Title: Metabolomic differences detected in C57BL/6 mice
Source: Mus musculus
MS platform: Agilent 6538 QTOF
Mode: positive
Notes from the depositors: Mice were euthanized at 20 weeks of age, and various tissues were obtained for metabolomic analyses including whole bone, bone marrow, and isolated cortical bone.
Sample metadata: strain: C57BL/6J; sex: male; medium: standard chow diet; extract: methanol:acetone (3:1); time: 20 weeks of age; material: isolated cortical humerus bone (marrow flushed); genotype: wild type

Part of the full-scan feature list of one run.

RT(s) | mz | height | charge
281 | 633.000 | 1.4e3 | -
281 | 721.888 | 1.3e3 | -
281 | 143.070 | 1.3e3 | -
282 | 231.164 | 4.9e3 | -
282 | 226.152 | 4.9e3 | -
282 | 413.070 | 4.8e3 | -
282 | 257.990 | 4.2e3 | -
282 | 205.153 | 3.5e3 | -
282 | 408.193 | 3.5e3 | -
282 | 165.962 | 3.1e3 | -
282 | 492.056 | 3.1e3 | -
282 | 382.276 | 2.9e3 | -
282 | 168.156 | 2.8e3 | -
282 | 395.063 | 2.7e3 | -
282 | 508.029 | 2.2e3 | -
282 | 463.049 | 1.9e3 | -
282 | 282.189 | 1.7e3 | -
282 | 496.246 | 1.3e3 | -
284 | 226.037 | 7.6e3 | -
284 | 420.247 | 6.2e3 | -
284 | 178.020 | 4.1e3 | -
284 | 532.138 | 2.9e3 | -
284 | 476.079 | 2.6e3 | -
284 | 754.437 | 2.1e3 | -
284 | 249.058 | 2.1e3 | -
284 | 331.071 | 1.4e3 | -
285 | 482.139 | 5.9e3 | -
285 | 706.395 | 5.4e3 | 2
285 | 480.247 | 4.9e3 | -
285 | 770.503 | 3.9e3 | -
285 | 774.534 | 3.3e3 | -
285 | 149.991 | 2.9e3 | -
285 | 189.072 | 2.8e3 | -
285 | 776.548 | 2.7e3 | -
285 | 106.062 | 2.5e3 | -
285 | 159.086 | 2.2e3 | -
285 | 836.509 | 2.1e3 | -
285 | 838.522 | 1.5e3 | -
286 | 714.376 | 6.3e3 | 2
286 | 240.241 | 6.1e3 | -
286 | 323.033 | 5.0e3 | -
286 | 537.293 | 3.1e3 | -
286 | 418.993 | 3.0e3 | -
286 | 746.501 | 3.0e3 | 1
286 | 828.482 | 2.7e3 | -
286 | 772.512 | 2.5e3 | -
286 | 210.194 | 2.4e3 | -
286 | 879.583 | 1.9e3 | -
286 | 233.996 | 1.2e3 | -
288 | 724.516 | 7.6e3 | 1
288 | 750.535 | 5.6e3 | 1
288 | 830.495 | 4.6e3 | -
288 | 163.112 | 4.5e3 | -
288 | 923.610 | 4.4e3 | 1
288 | 403.017 | 4.3e3 | -
288 | 387.044 | 3.8e3 | -
288 | 317.023 | 3.4e3 | -
288 | 802.472 | 3.3e3 | -
288 | 158.026 | 3.3e3 | -
288 | 810.492 | 3.2e3 | 1
288 | 244.148 | 2.9e3 | -
288 | 460.158 | 2.6e3 | -
288 | 604.335 | 2.4e3 | -
288 | 410.135 | 2.3e3 | -
288 | 921.596 | 2.2e3 | -
288 | 703.911 | 2.1e3 | -
288 | 495.216 | 2.0e3 | -
288 | 832.511 | 2.0e3 | -
288 | 799.313 | 1.9e3 | -
288 | 945.596 | 1.8e3 | -
289 | 786.494 | 7.9e3 | 1
289 | 115.048 | 7.8e3 | -
289 | 263.143 | 7.4e3 | -
289 | 251.132 | 6.4e3 | -
289 | 301.049 | 5.9e3 | -
289 | 146.056 | 5.1e3 | -
289 | 895.582 | 3.9e3 | -
289 | 752.547 | 3.7e3 | 1
289 | 725.518 | 3.6e3 | 1
289 | 432.115 | 3.5e3 | -
289 | 762.492 | 3.0e3 | -
289 | 308.108 | 2.9e3 | -
289 | 396.966 | 1.8e3 | -
289 | 852.481 | 1.6e3 | -
289 | 657.265 | 1.6e3 | -
289 | 481.253 | 1.5e3 | -
291 | 768.544 | 7.6e3 | 1
291 | 812.513 | 4.4e3 | 1
291 | 403.206 | 3.1e3 | -
291 | 911.371 | 2.4e3 | -
291 | 871.319 | 2.2e3 | 1
291 | 254.244 | 1.2e3 | -
292 | 453.164 | 7.6e3 | -
292 | 740.517 | 5.7e3 | -
292 | 395.222 | 5.3e3 | -
292 | 214.136 | 5.0e3 | -
292 | 784.476 | 4.5e3 | 1
292 | 379.209 | 4.0e3 | -
292 | 326.210 | 3.7e3 | -
292 | 422.689 | 3.3e3 | -
292 | 370.235 | 3.2e3 | -
292 | 149.055 | 3.1e3 | -
292 | 360.192 | 3.0e3 | -
292 | 164.139 | 2.8e3 | -
292 | 704.908 | 2.3e3 | -
292 | 238.223 | 2.2e3 | -
292 | 700.519 | 1.8e3 | -
292 | 446.232 | 1.8e3 | -
292 | 190.102 | 1.8e3 | -
292 | 455.166 | 1.8e3 | -
292 | 962.359 | 1.4e3 | -
292 | 693.944 | 1.3e3 | -
293 | 241.147 | 5.1e3 | -
293 | 270.060 | 4.3e3 | -
293 | 464.278 | 4.2e3 | -
293 | 767.532 | 2.9e3 | -
293 | 204.153 | 2.8e3 | -
293 | 385.260 | 2.6e3 | -
293 | 369.265 | 1.9e3 | -
293 | 597.268 | 1.9e3 | -
293 | 508.303 | 1.7e3 | -
293 | 335.312 | 1.4e3 | -
295 | 205.063 | 5.7e3 | -
295 | 744.545 | 4.1e3 | -
295 | 441.323 | 3.9e3 | -
295 | 109.073 | 3.2e3 | -
295 | 268.268 | 3.0e3 | -
295 | 153.086 | 2.5e3 | -
295 | 326.028 | 1.8e3 | -
295 | 332.953 | 1.7e3 | -
295 | 736.396 | 1.7e3 | -
295 | 210.189 | 1.6e3 | -
295 | 728.547 | 1.3e3 | -
295 | 487.100 | 1.2e3 | -
296 | 214.222 | 6.2e3 | -
296 | 376.970 | 5.5e3 | -
296 | 156.135 | 5.1e3 | -
296 | 728.406 | 4.4e3 | 2
296 | 716.515 | 3.0e3 | -
296 | 143.078 | 2.5e3 | -
296 | 458.287 | 2.4e3 | -
296 | 541.210 | 2.0e3 | -
296 | 381.073 | 1.9e3 | -
296 | 738.493 | 1.9e3 | -
296 | 363.984 | 1.9e3 | -
296 | 242.255 | 1.2e3 | -
297 | 348.007 | 6.9e3 | -
297 | 360.998 | 6.3e3 | -
297 | 201.226 | 5.1e3 | -
297 | 147.087 | 4.9e3 | -
297 | 307.254 | 4.0e3 | -
297 | 720.421 | 3.7e3 | 2
297 | 186.190 | 3.7e3 | -
297 | 217.103 | 3.5e3 | -
297 | 220.059 | 3.4e3 | -
297 | 175.150 | 3.0e3 | -
297 | 158.114 | 2.5e3 | -
297 | 303.910 | 1.9e3 | -
297 | 478.944 | 1.7e3 | -
297 | 717.940 | 1.7e3 | -
297 | 434.932 | 1.4e3 | -
297 | 552.016 | 1.3e3 | -
299 | 145.166 | 5.9e3 | -
299 | 287.932 | 5.1e3 | -
299 | 207.992 | 5.0e3 | -
299 | 598.212 | 4.4e3 | -
299 | 245.950 | 4.4e3 | -
299 | 271.960 | 4.3e3 | -
299 | 420.989 | 4.1e3 | -
299 | 405.017 | 3.9e3 | -
299 | 383.031 | 3.8e3 | -
299 | 399.006 | 3.1e3 | -
299 | 339.015 | 2.9e3 | -
299 | 242.039 | 2.8e3 | -
299 | 142.082 | 2.6e3 | -
299 | 514.319 | 2.2e3 | -
299 | 392.943 | 2.1e3 | -
299 | 282.043 | 2.0e3 | -
299 | 332.947 | 1.6e3 | -
299 | 461.263 | 1.3e3 | -
300 | 371.018 | 3.8e3 | -
300 | 483.354 | 3.7e3 | -
300 | 217.097 | 3.5e3 | -
300 | 157.105 | 3.2e3 | -
300 | 501.255 | 3.0e3 | -
300 | 198.125 | 2.6e3 | -
300 | 289.930 | 2.1e3 | -
300 | 174.993 | 1.7e3 | -
300 | 558.342 | 1.7e3 | -
300 | 413.000 | 1.6e3 | -
300 | 296.289 | 1.6e3 | -
300 | 909.537 | 1.5e3 | -
300 | 620.134 | 1.2e3 | -
301 | 355.043 | 5.2e3 | -
301 | 422.103 | 2.4e3 | -
301 | 526.186 | 2.2e3 | -
301 | 213.139 | 1.7e3 | -
301 | 868.541 | 1.6e3 | 1
301 | 472.270 | 1.4e3 | -
301 | 368.978 | 1.3e3 | -
301 | 288.197 | 1.2e3 | -
303 | 103.127 | 7.8e3 | -
303 | 570.214 | 7.0e3 | 1
303 | 195.972 | 4.8e3 | -
303 | 176.141 | 2.5e3 | -
303 | 265.105 | 2.4e3 | -
303 | 139.910 | 1.9e3 | -
303 | 222.143 | 1.7e3 | -
303 | 493.105 | 1.7e3 | -
303 | 494.249 | 1.7e3 | -
303 | 726.417 | 1.6e3 | -
303 | 796.503 | 1.6e3 | 2
303 | 384.953 | 1.6e3 | -
303 | 326.996 | 1.4e3 | -
304 | 489.113 | 7.4e3 | -
304 | 171.182 | 3.0e3 | -
304 | 349.007 | 2.5e3 | -
304 | 168.151 | 1.7e3 | -
304 | 882.554 | 1.6e3 | -
304 | 512.097 | 1.5e3 | -
304 | 227.158 | 1.4e3 | -
304 | 289.119 | 1.3e3 | -
306 | 471.122 | 3.4e3 | -
306 | 488.229 | 1.5e3 | -
306 | 341.023 | 1.3e3 | -
307 | 166.128 | 7.8e3 | -
307 | 114.891 | 5.7e3 | -
307 | 261.128 | 5.4e3 | -
307 | 556.199 | 4.9e3 | -
307 | 856.534 | 3.9e3 | -
307 | 828.502 | 3.3e3 | -
307 | 417.230 | 2.8e3 | -
307 | 750.421 | 2.8e3 | 2
307 | 425.748 | 2.5e3 | -
307 | 685.313 | 1.4e3 | -
307 | 140.107 | 1.2e3 | -
308 | 310.052 | 7.7e3 | -
308 | 371.320 | 3.3e3 | -
308 | 742.430 | 3.2e3 | 2
308 | 768.535 | 2.7e3 | -
308 | 490.113 | 2.3e3 | -
308 | 460.262 | 2.1e3 | -
308 | 496.215 | 2.1e3 | -
308 | 776.432 | 2.0e3 | -
308 | 215.961 | 1.6e3 | -
308 | 190.011 | 1.4e3 | -
308 | 782.491 | 1.4e3 | -
310 | 511.091 | 4.7e3 | -
310 | 449.138 | 3.4e3 | -
310 | 305.148 | 2.8e3 | -
310 | 453.312 | 2.5e3 | -
310 | 555.281 | 1.9e3 | -
310 | 399.353 | 1.7e3 | -
310 | 881.500 | 1.3e3 | -
311 | 332.034 | 7.9e3 | -
311 | 409.276 | 3.4e3 | -
311 | 567.228 | 2.6e3 | -
311 | 211.993 | 2.2e3 | -
311 | 126.124 | 2.1e3 | -
311 | 289.019 | 1.7e3 | -
311 | 287.053 | 1.5e3 | -
311 | 882.514 | 1.4e3 | -
311 | 241.904 | 1.3e3 | -
311 | 266.068 | 1.3e3 | -
311 | 576.259 | 1.2e3 | -
312 | 154.021 | 7.9e3 | -
312 | 808.503 | 3.2e3 | 1
312 | 168.030 | 2.8e3 | -
312 | 393.302 | 2.7e3 | -
312 | 527.152 | 1.6e3 | -
312 | 252.047 | 1.6e3 | -
312 | 256.261 | 1.5e3 | -
312 | 364.987 | 1.4e3 | -
312 | 333.906 | 1.4e3 | -
314 | 381.243 | 6.0e3 | -
314 | 365.273 | 4.5e3 | -
314 | 858.514 | 4.0e3 | 1
314 | 194.112 | 3.7e3 | -
314 | 355.036 | 1.9e3 | -
314 | 552.261 | 1.5e3 | -
314 | 275.950 | 1.5e3 | -
314 | 368.984 | 1.2e3 | -
315 | 343.294 | 6.6e3 | 1
315 | 554.282 | 4.5e3 | -
315 | 309.030 | 3.3e3 | -
315 | 523.262 | 3.2e3 | -
315 | 214.136 | 2.9e3 | -
315 | 848.341 | 2.6e3 | -
315 | 303.874 | 1.9e3 | -
315 | 264.024 | 1.8e3 | -
315 | 610.188 | 1.4e3 | -
315 | 297.074 | 1.3e3 | -
315 | 815.549 | 1.2e3 | -
316 | 530.279 | 6.5e3 | 1
316 | 812.533 | 6.3e3 | 1
316 | 397.250 | 4.2e3 | -
316 | 366.990 | 2.1e3 | -
316 | 740.441 | 1.7e3 | -
316 | 508.295 | 1.6e3 | -
316 | 181.939 | 1.4e3 | -
316 | 168.156 | 1.4e3 | -
316 | 343.990 | 1.2e3 | -
316 | 305.872 | 1.2e3 | -
318 | 299.121 | 4.9e3 | -
318 | 287.902 | 3.8e3 | -
318 | 289.900 | 3.1e3 | -
318 | 107.070 | 2.7e3 | -
318 | 449.146 | 2.7e3 | -
318 | 764.443 | 2.3e3 | 2
318 | 178.006 | 1.9e3 | -
318 | 104.954 | 1.6e3 | -
318 | 569.052 | 1.4e3 | -
319 | 814.546 | 2.8e3 | -
319 | 321.105 | 2.7e3 | -
319 | 199.985 | 2.7e3 | -
319 | 506.282 | 2.1e3 | -
319 | 196.070 | 1.7e3 | -
319 | 254.244 | 1.4e3 | -
319 | 896.472 | 1.3e3 | -
319 | 832.501 | 1.2e3 | -
320 | 296.044 | 7.8e3 | -
320 | 893.463 | 6.2e3 | 1
320 | 447.761 | 3.4e3 | -
320 | 900.556 | 2.1e3 | 1
320 | 466.213 | 1.4e3 | -
322 | 126.965 | 6.7e3 | -
322 | 461.778 | 2.7e3 | -
322 | 872.533 | 2.7e3 | 1
323 | 788.534 | 4.6e3 | 1
323 | 318.908 | 2.5e3 | -
323 | 840.564 | 2.5e3 | -
323 | 790.547 | 2.1e3 | -
323 | 338.337 | 1.3e3 | -
323 | 285.271 | 1.3e3 | -
323 | 565.035 | 1.2e3 | -
325 | 260.948 | 4.7e3 | -
325 | 298.040 | 3.9e3 | -
325 | 262.946 | 3.3e3 | -
325 | 159.003 | 3.0e3 | -
325 | 226.158 | 2.9e3 | -
325 | 169.055 | 2.9e3 | -
325 | 112.050 | 2.9e3 | -
325 | 222.984 | 1.7e3 | -
325 | 336.880 | 1.6e3 | -
325 | 157.044 | 1.6e3 | -
325 | 334.885 | 1.4e3 | -
325 | 417.045 | 1.2e3 | -
325 | 268.257 | 1.2e3 | -
326 | 139.104 | 7.3e3 | -
326 | 113.935 | 3.5e3 | -
326 | 320.905 | 2.4e3 | -
326 | 192.995 | 1.6e3 | -
326 | 146.115 | 1.3e3 | -
327 | 475.321 | 2.4e3 | -
327 | 359.084 | 2.0e3 | -
327 | 154.056 | 1.7e3 | -
327 | 322.902 | 1.6e3 | -
327 | 238.970 | 1.6e3 | -
327 | 308.114 | 1.4e3 | -
327 | 209.011 | 1.2e3 | -
327 | 262.129 | 1.2e3 | -
329 | 122.903 | 6.2e3 | -
329 | 597.226 | 2.3e3 | -
329 | 283.160 | 2.0e3 | -
329 | 545.279 | 1.8e3 | -
329 | 371.045 | 1.3e3 | -
331 | 235.163 | 1.3e3 | -
331 | 1221.975 | 1.3e3 | -
333 | 177.019 | 5.8e3 | -
333 | 126.089 | 3.9e3 | -
333 | 151.126 | 1.6e3 | -
333 | 452.306 | 1.5e3 | -
333 | 289.119 | 1.3e3 | -
333 | 372.238 | 1.2e3 | -
334 | 141.068 | 4.1e3 | -
334 | 488.306 | 2.2e3 | -
334 | 486.287 | 2.1e3 | -
335 | 385.267 | 7.9e3 | 1
335 | 166.133 | 5.5e3 | -
335 | 460.270 | 5.4e3 | -
335 | 480.742 | 4.1e3 | -
335 | 469.772 | 4.0e3 | -
335 | 937.487 | 3.7e3 | 1
335 | 462.286 | 3.1e3 | -
335 | 916.559 | 1.9e3 | 1
335 | 174.952 | 1.9e3 | -
335 | 387.283 | 1.4e3 | -
335 | 256.255 | 1.3e3 | -
337 | 570.247 | 6.1e3 | 1
337 | 483.790 | 4.4e3 | -
337 | 530.319 | 4.1e3 | 1
337 | 461.270 | 2.9e3 | -
337 | 240.095 | 2.9e3 | -
337 | 361.269 | 2.9e3 | -
337 | 305.154 | 2.6e3 | -
337 | 586.220 | 2.2e3 | -
337 | 944.585 | 1.8e3 | -
337 | 176.025 | 1.6e3 | -
337 | 339.284 | 1.3e3 | -
338 | 524.265 | 6.2e3 | 1
